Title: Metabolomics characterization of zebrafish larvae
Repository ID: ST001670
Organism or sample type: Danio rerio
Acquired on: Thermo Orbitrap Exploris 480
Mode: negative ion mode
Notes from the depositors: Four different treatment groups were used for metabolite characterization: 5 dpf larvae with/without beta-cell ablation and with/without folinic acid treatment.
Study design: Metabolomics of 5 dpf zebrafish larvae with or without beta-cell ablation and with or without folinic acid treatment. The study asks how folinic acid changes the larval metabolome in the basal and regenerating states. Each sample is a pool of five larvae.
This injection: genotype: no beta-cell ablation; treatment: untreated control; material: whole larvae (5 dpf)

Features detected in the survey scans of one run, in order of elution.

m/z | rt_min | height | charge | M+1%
475.292 | 2.77 | 8.2e4 | - | -
267.946 | 2.77 | 8.1e4 | - | -
143.483 | 2.77 | 8.0e4 | - | -
289.130 | 2.77 | 7.7e4 | - | -
271.119 | 2.77 | 7.0e4 | - | -
643.089 | 2.77 | 6.7e4 | - | -
142.981 | 2.78 | 6.6e5 | - | -
101.024 | 2.78 | 6.5e5 | - | -
215.020 | 2.78 | 4.9e5 | - | -
183.103 | 2.78 | 4.4e5 | - | -
309.280 | 2.78 | 4.2e5 | 1 | 22
267.748 | 2.78 | 3.3e5 | - | -
265.110 | 2.78 | 2.8e5 | 2 | 30
269.746 | 2.78 | 2.6e5 | - | -
224.060 | 2.78 | 2.2e5 | - | -
287.150 | 2.78 | 2.1e5 | - | -
241.108 | 2.78 | 2.0e5 | - | -
192.034 | 2.78 | 1.8e5 | - | -
537.213 | 2.78 | 1.7e5 | - | -
265.750 | 2.78 | 1.5e5 | - | -
316.991 | 2.78 | 1.5e5 | - | -
273.134 | 2.78 | 1.4e5 | - | -
145.087 | 2.78 | 1.2e5 | - | -
545.279 | 2.78 | 1.1e5 | - | -
897.549 | 2.78 | 1.0e5 | - | -
310.133 | 2.78 | 9.9e4 | - | -
205.867 | 2.78 | 9.9e4 | - | -
271.155 | 2.78 | 9.7e4 | - | -
379.252 | 2.78 | 9.5e4 | - | -
391.197 | 2.78 | 8.9e4 | - | -
403.197 | 2.78 | 8.8e4 | - | -
331.187 | 2.78 | 8.8e4 | - | -
473.275 | 2.78 | 8.5e4 | - | -
92.838 | 2.78 | 8.3e4 | - | -
331.140 | 2.78 | 7.6e4 | - | -
315.145 | 2.78 | 7.3e4 | - | -
419.229 | 2.78 | 7.1e4 | - | -
283.155 | 2.78 | 7.1e4 | - | -
465.144 | 2.78 | 7.0e4 | - | -
389.218 | 2.78 | 6.8e4 | - | -
405.249 | 2.78 | 6.8e4 | - | -
146.926 | 2.78 | 6.4e4 | - | -
160.038 | 2.78 | 6.4e4 | - | -
193.051 | 2.79 | 4.8e5 | - | -
204.067 | 2.79 | 3.8e5 | - | -
364.122 | 2.79 | 3.1e5 | - | -
250.075 | 2.79 | 2.5e5 | - | -
294.062 | 2.79 | 2.3e5 | - | -
300.156 | 2.79 | 2.3e5 | - | -
303.138 | 2.79 | 1.4e5 | - | -
170.082 | 2.79 | 1.3e5 | - | -
384.980 | 2.79 | 9.3e4 | - | -
271.744 | 2.79 | 9.2e4 | - | -
304.660 | 2.79 | 7.3e4 | - | -
227.073 | 2.79 | 7.2e4 | - | -
157.123 | 2.79 | 6.8e4 | - | -
267.976 | 2.80 | 4.1e5 | - | -
265.978 | 2.80 | 3.8e5 | - | -
475.066 | 2.80 | 3.7e5 | 1 | 19
176.817 | 2.80 | 2.9e5 | - | -
571.117 | 2.80 | 2.5e5 | - | -
180.813 | 2.80 | 1.9e5 | - | -
106.041 | 2.80 | 1.9e5 | - | -
112.015 | 2.80 | 1.2e5 | - | -
313.636 | 2.80 | 1.2e5 | - | -
550.278 | 2.80 | 8.6e4 | - | -
276.128 | 2.80 | 8.1e4 | - | -
222.029 | 2.82 | 3.1e5 | - | -
189.529 | 2.82 | 1.3e5 | - | -
248.060 | 2.82 | 1.3e5 | - | -
224.026 | 2.82 | 1.1e5 | - | -
143.071 | 2.82 | 9.7e4 | - | -
139.004 | 2.82 | 6.4e4 | - | -
238.076 | 2.83 | 6.3e5 | - | -
264.091 | 2.83 | 5.6e5 | - | -
251.059 | 2.83 | 5.5e5 | - | -
399.145 | 2.83 | 3.9e5 | 1 | 25
378.168 | 2.83 | 3.8e5 | - | -
378.069 | 2.83 | 3.5e5 | - | -
241.073 | 2.83 | 2.3e5 | - | -
236.093 | 2.83 | 2.1e5 | - | -
246.073 | 2.83 | 2.1e5 | - | -
233.030 | 2.83 | 1.9e5 | - | -
200.056 | 2.83 | 1.7e5 | - | -
297.058 | 2.83 | 1.6e5 | - | -
168.041 | 2.83 | 1.5e5 | - | -
221.073 | 2.83 | 1.3e5 | - | -
257.139 | 2.83 | 1.3e5 | - | -
128.018 | 2.83 | 1.2e5 | - | -
237.088 | 2.83 | 1.1e5 | - | -
471.071 | 2.83 | 1.0e5 | - | -
257.102 | 2.83 | 1.0e5 | - | -
182.004 | 2.83 | 1.0e5 | - | -
477.249 | 2.83 | 1.0e5 | - | -
390.138 | 2.83 | 9.9e4 | - | -
220.055 | 2.83 | 9.8e4 | - | -
447.312 | 2.83 | 8.0e4 | - | -
489.082 | 2.83 | 7.9e4 | - | -
297.244 | 2.83 | 7.3e4 | - | -
375.202 | 2.83 | 7.2e4 | - | -
193.035 | 2.84 | 5.2e5 | - | -
343.149 | 2.84 | 5.1e5 | 2 | 41
97.029 | 2.84 | 4.7e5 | - | -
265.075 | 2.84 | 4.5e5 | - | -
217.108 | 2.84 | 4.0e5 | - | -
760.513 | 2.84 | 3.4e5 | 1 | 41
286.003 | 2.84 | 3.3e5 | - | -
297.088 | 2.84 | 3.2e5 | - | -
280.119 | 2.84 | 3.2e5 | - | -
271.039 | 2.84 | 2.7e5 | - | -
319.140 | 2.84 | 2.7e5 | - | -
591.354 | 2.84 | 2.7e5 | 1 | 40
212.835 | 2.84 | 2.4e5 | - | -
444.123 | 2.84 | 2.2e5 | - | -
296.096 | 2.84 | 2.2e5 | - | -
593.369 | 2.84 | 2.2e5 | 1 | 47
286.204 | 2.84 | 1.8e5 | - | -
200.104 | 2.84 | 1.7e5 | - | -
204.104 | 2.84 | 1.7e5 | - | -
291.145 | 2.84 | 1.5e5 | - | -
413.182 | 2.84 | 1.5e5 | - | -
447.260 | 2.84 | 1.4e5 | - | -
307.024 | 2.84 | 1.1e5 | - | -
147.947 | 2.84 | 1.0e5 | - | -
226.065 | 2.84 | 9.8e4 | - | -
191.020 | 2.84 | 9.5e4 | - | -
127.040 | 2.84 | 9.0e4 | - | -
389.182 | 2.84 | 9.0e4 | - | -
302.107 | 2.84 | 9.0e4 | - | -
225.077 | 2.84 | 8.1e4 | - | -
332.154 | 2.84 | 7.8e4 | - | -
391.234 | 2.84 | 7.7e4 | - | -
402.049 | 2.84 | 7.7e4 | - | -
201.077 | 2.84 | 7.6e4 | - | -
377.218 | 2.84 | 6.8e4 | - | -
240.087 | 2.84 | 6.5e4 | - | -
98.395 | 2.84 | 6.4e4 | - | -
589.338 | 2.85 | 4.5e5 | 1 | 30
342.141 | 2.85 | 4.1e5 | 2 | 44
114.936 | 2.85 | 3.7e5 | - | -
228.084 | 2.85 | 3.4e5 | - | -
214.833 | 2.85 | 3.1e5 | - | -
130.931 | 2.85 | 2.7e5 | - | -
322.123 | 2.85 | 2.5e5 | - | -
116.934 | 2.85 | 1.7e5 | - | -
578.134 | 2.85 | 1.6e5 | - | -
312.629 | 2.85 | 1.5e5 | - | -
457.174 | 2.85 | 1.3e5 | - | -
132.929 | 2.85 | 1.2e5 | - | -
203.869 | 2.85 | 1.1e5 | - | -
216.830 | 2.85 | 1.1e5 | - | -
405.213 | 2.85 | 9.1e4 | - | -
215.129 | 2.85 | 8.8e4 | - | -
530.288 | 2.86 | 6.6e5 | - | -
209.046 | 2.86 | 6.4e5 | - | -
359.092 | 2.86 | 6.2e5 | - | -
123.902 | 2.86 | 5.4e5 | - | -
113.024 | 2.86 | 4.6e5 | - | -
282.081 | 2.86 | 3.6e5 | - | -
529.786 | 2.86 | 3.5e5 | - | -
192.067 | 2.86 | 3.4e5 | - | -
125.900 | 2.86 | 2.7e5 | - | -
245.103 | 2.86 | 2.4e5 | - | -
157.051 | 2.86 | 2.4e5 | - | -
230.013 | 2.86 | 2.3e5 | - | -
267.056 | 2.86 | 1.9e5 | - | -
257.049 | 2.86 | 1.8e5 | - | -
300.628 | 2.86 | 1.8e5 | 2 | 61
301.636 | 2.86 | 1.7e5 | - | -
252.091 | 2.86 | 1.6e5 | - | -
223.798 | 2.86 | 1.5e5 | - | -
220.065 | 2.86 | 1.5e5 | - | -
215.092 | 2.86 | 1.3e5 | - | -
529.285 | 2.86 | 1.2e5 | - | -
201.113 | 2.86 | 1.1e5 | - | -
127.897 | 2.86 | 1.1e5 | - | -
221.800 | 2.86 | 1.0e5 | - | -
196.141 | 2.86 | 1.0e5 | - | -
89.941 | 2.86 | 8.0e4 | - | -
259.119 | 2.86 | 7.6e4 | - | -
774.536 | 2.86 | 6.4e4 | - | -
206.082 | 2.87 | 6.5e5 | - | -
85.030 | 2.87 | 6.0e5 | - | -
308.118 | 2.87 | 4.4e5 | - | -
276.074 | 2.87 | 4.2e5 | - | -
163.025 | 2.87 | 3.5e5 | - | -
103.004 | 2.87 | 2.6e5 | - | -
211.098 | 2.87 | 2.3e5 | - | -
171.066 | 2.87 | 2.1e5 | - | -
75.009 | 2.87 | 2.0e5 | - | -
595.385 | 2.87 | 1.7e5 | - | -
202.108 | 2.87 | 1.6e5 | - | -
344.156 | 2.87 | 1.5e5 | - | -
187.098 | 2.87 | 1.5e5 | - | -
289.636 | 2.87 | 1.5e5 | - | -
290.644 | 2.87 | 1.4e5 | - | -
319.176 | 2.87 | 1.3e5 | - | -
329.081 | 2.87 | 9.0e4 | - | -
282.099 | 2.87 | 8.0e4 | - | -
313.120 | 2.87 | 7.3e4 | - | -
